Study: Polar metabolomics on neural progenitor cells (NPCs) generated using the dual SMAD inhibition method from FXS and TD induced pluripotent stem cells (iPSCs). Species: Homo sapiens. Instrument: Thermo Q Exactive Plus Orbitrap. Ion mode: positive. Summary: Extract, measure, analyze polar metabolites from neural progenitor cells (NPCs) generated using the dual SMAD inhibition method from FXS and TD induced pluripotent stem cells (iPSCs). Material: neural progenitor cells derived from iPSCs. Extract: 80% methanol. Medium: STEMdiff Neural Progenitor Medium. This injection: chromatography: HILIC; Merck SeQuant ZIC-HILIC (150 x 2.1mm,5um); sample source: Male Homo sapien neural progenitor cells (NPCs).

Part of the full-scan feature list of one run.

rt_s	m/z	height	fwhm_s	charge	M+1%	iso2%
288	136.087	3.4e5	147	-	-	-
288	213.160	1.3e5	170	-	-	-
288	128.082	1.3e5	80	-	-	-
288	261.121	9.3e4	64	-	-	-
288	217.118	8.1e4	38	-	-	-
288	186.008	6.8e4	34	-	-	-
288	127.050	6.3e4	48	-	-	-
288	243.185	6.2e4	16	-	-	-
288	213.094	6.0e4	16	-	-	-
288	239.106	5.6e4	14	-	-	-
288	746.605	5.1e4	11	-	-	-
288	161.107	5.0e4	7	-	-	-
288	199.185	3.9e4	11	-	-	-
289	144.081	6.3e5	14	1	14	-
289	122.071	6.0e5	60	-	-	-
289	149.060	5.5e5	16	-	-	-
289	131.049	4.9e5	16	-	-	-
289	127.087	4.2e5	177	-	-	-
289	167.083	2.3e5	14	-	-	-
289	195.088	1.8e5	180	-	-	-
289	397.111	1.7e5	13	-	-	-
289	160.116	7.4e4	54	-	-	-
289	74.080	6.9e4	16	-	-	-
289	270.109	6.7e4	11	-	-	-
289	165.051	6.5e4	9	-	-	-
289	133.076	6.1e4	9	-	-	-
289	204.087	5.5e4	26	-	-	-
289	180.113	5.1e4	14	-	-	-
291	229.154	3.7e5	18	-	-	-
291	250.051	3.6e5	23	-	-	-
291	190.086	3.6e5	13	-	-	-
291	207.113	2.6e5	14	-	-	-
291	146.118	1.5e5	21	-	-	-
291	244.063	1.1e5	16	-	-	-
291	214.099	1.0e5	18	-	-	-
291	105.070	1.0e5	24	-	-	-
291	255.145	9.5e4	24	-	-	-
291	192.102	9.5e4	18	-	-	-
291	176.093	8.1e4	63	-	-	-
291	93.070	7.1e4	16	-	-	-
291	175.108	6.5e4	24	-	-	-
291	205.108	6.4e4	54	-	-	-
291	120.093	4.9e4	11	-	-	-
292	100.051	2.2e5	177	-	-	-
292	193.094	2.2e5	16	-	-	-
292	87.056	1.7e5	137	-	-	-
292	108.056	1.4e5	104	-	-	-
292	226.024	1.4e5	16	-	-	-
292	157.097	1.1e5	60	-	-	-
292	164.082	1.1e5	124	-	-	-
292	178.035	8.7e4	172	-	-	-
292	416.373	6.7e4	36	-	-	-
292	142.948	5.7e4	33	-	-	-
292	198.124	5.6e4	21	-	-	-
292	232.075	5.6e4	17	-	-	-
292	277.128	5.2e4	11	-	-	-
292	329.182	4.8e4	16	-	-	-
292	264.195	4.2e4	10	-	-	-
293	122.081	3.7e5	43	-	-	-
293	276.144	2.3e5	17	-	-	-
293	250.042	1.3e5	21	-	-	-
293	72.045	1.3e5	48	-	-	-
293	235.080	8.1e4	58	-	-	-
293	154.990	8.0e4	47	-	-	-
293	162.103	7.4e4	28	-	-	-
293	198.112	5.5e4	51	-	-	-
293	133.097	5.5e4	21	-	-	-
293	269.124	4.7e4	14	-	-	-
293	267.159	4.2e4	24	-	-	-
295	111.056	3.2e5	189	-	-	-
295	120.086	1.6e5	9	-	-	-
295	135.067	1.1e5	124	-	-	-
295	238.180	1.1e5	47	-	-	-
295	227.139	8.3e4	40	-	-	-
295	152.038	7.8e4	16	-	-	-
295	121.065	7.3e4	17	-	-	-
295	94.045	6.3e4	30	-	-	-
295	116.062	5.6e4	38	-	-	-
295	93.041	4.8e4	23	-	-	-
296	189.073	1.8e5	13	-	-	-
296	151.097	1.8e5	50	-	-	-
296	99.067	9.7e4	28	-	-	-
296	178.108	9.5e4	54	-	-	-
296	170.092	7.9e4	61	-	-	-
296	365.207	6.8e4	28	-	-	-
296	330.059	5.7e4	11	-	-	-
296	176.143	5.5e4	16	-	-	-
296	269.074	5.5e4	17	-	-	-
296	290.134	5.2e4	13	-	-	-
296	172.146	5.0e4	14	-	-	-
298	117.102	2.2e5	188	-	-	-
298	316.136	1.1e5	20	-	-	-
298	158.118	7.4e4	58	-	-	-
298	103.087	7.0e4	40	-	-	-
298	152.107	5.1e4	9	-	-	-
298	153.091	4.9e4	14	-	-	-
299	139.098	3.6e5	14	-	-	-
299	125.082	3.5e5	248	-	-	-
299	180.138	1.2e5	81	-	-	-
299	70.066	5.2e4	19	-	-	-
299	223.173	5.2e4	23	-	-	-
299	122.060	4.6e4	17	-	-	-
301	112.046	1.6e5	14	-	-	-
302	128.954	3.9e5	23	-	-	-
302	266.054	2.9e5	17	-	-	-
302	344.088	1.0e5	24	-	-	-
302	206.040	8.7e4	16	-	-	-
302	182.104	6.0e4	13	-	-	-
302	183.088	5.3e4	24	-	-	-
303	201.052	1.2e5	13	-	-	-
303	94.040	8.3e4	16	-	-	-
303	150.091	5.0e4	16	-	-	-
303	436.342	4.0e4	9	-	-	-
305	113.048	4.3e5	14	-	-	-
305	120.066	2.4e5	17	-	-	-
305	322.106	2.2e5	20	-	-	-
305	407.269	2.1e5	34	1	30	-
305	102.055	1.4e5	51	-	-	-
305	253.122	1.3e5	14	-	-	-
305	95.024	1.3e5	16	-	-	-
305	153.077	1.1e5	51	-	-	-
305	135.080	6.0e4	28	-	-	-
305	708.511	5.9e4	14	-	-	-
305	142.097	5.3e4	20	-	-	-
305	382.876	4.8e4	13	-	-	-
305	211.096	4.8e4	9	-	-	-
305	278.202	4.3e4	10	-	-	-
306	144.927	1.3e5	21	-	-	-
306	98.080	9.8e4	50	-	-	-
306	125.038	9.7e4	51	-	-	-
306	186.076	9.7e4	20	-	-	-
306	286.237	7.4e4	36	-	-	-
306	522.597	5.4e4	13	-	-	-
306	122.006	5.3e4	16	-	-	-
306	124.051	4.4e4	20	-	-	-
306	156.991	4.0e4	11	-	-	-
308	284.197	1.7e5	64	-	-	-
308	280.162	6.9e4	51	-	-	-
308	83.086	6.7e4	38	-	-	-
308	205.086	6.1e4	31	-	-	-
308	112.059	5.9e4	6	-	-	-
308	89.060	5.7e4	16	-	-	-
308	179.126	4.7e4	10	-	-	-
308	229.095	4.1e4	14	-	-	-
309	129.102	4.6e5	20	-	-	-
309	164.067	3.3e5	68	-	-	-
309	164.038	3.2e5	13	-	-	-
309	146.027	2.9e5	13	-	-	-
309	100.022	1.0e5	13	-	-	-
309	148.060	8.2e4	13	-	-	-
309	439.185	6.0e4	19	-	-	-
309	112.040	5.9e4	14	-	-	-
309	322.910	5.4e4	17	-	-	-
309	327.078	4.3e4	14	-	-	-
309	78.956	4.2e4	10	-	-	-
311	203.103	2.6e5	16	-	-	-
311	253.085	1.3e5	17	-	-	-
311	128.107	1.3e5	178	-	-	-
311	168.113	7.9e4	23	-	-	-
311	308.091	7.8e4	54	-	-	-
311	169.097	6.9e4	47	-	-	-
311	140.071	5.9e4	20	-	-	-
311	71.074	5.3e4	11	-	-	-
311	173.082	5.0e4	14	-	-	-
311	120.056	4.5e4	20	-	-	-
312	129.139	2.2e5	50	-	-	-
312	132.089	1.2e5	174	-	-	-
312	326.182	9.7e4	28	-	-	-
312	201.123	9.2e4	40	-	-	-
312	236.149	7.2e4	17	-	-	-
312	153.102	6.9e4	65	-	-	-
312	206.067	6.6e4	51	-	-	-
312	156.102	6.2e4	24	-	-	-
312	155.107	5.8e4	20	-	-	-
312	225.196	5.0e4	10	-	-	-
312	188.107	4.8e4	9	-	-	-
312	147.080	4.8e4	13	-	-	-
313	132.096	2.6e5	7	-	-	-
313	262.165	2.4e5	17	-	-	-
313	217.154	1.0e5	17	-	-	-
313	235.090	8.8e4	10	-	-	-
313	260.124	7.5e4	10	-	-	-
313	129.055	5.4e4	24	-	-	-
313	428.275	4.8e4	20	-	-	-
315	200.176	1.5e5	13	-	-	-
315	216.058	1.4e5	10	-	-	-
315	192.024	9.4e4	13	-	-	-
315	787.603	8.6e4	9	-	-	-
315	348.174	8.3e4	7	-	-	-
315	215.139	6.1e4	9	-	-	-
315	181.108	4.8e4	10	-	-	-
315	224.112	4.8e4	7	-	-	-
315	245.149	4.6e4	14	-	-	-
316	176.066	6.1e5	10	-	-	-
316	193.064	3.4e5	17	-	-	-
316	190.107	2.9e5	90	-	-	-
316	258.108	2.1e5	14	-	-	-
316	124.041	9.6e4	50	-	-	-
316	353.209	8.3e4	7	-	-	-
316	329.142	5.6e4	7	-	-	-
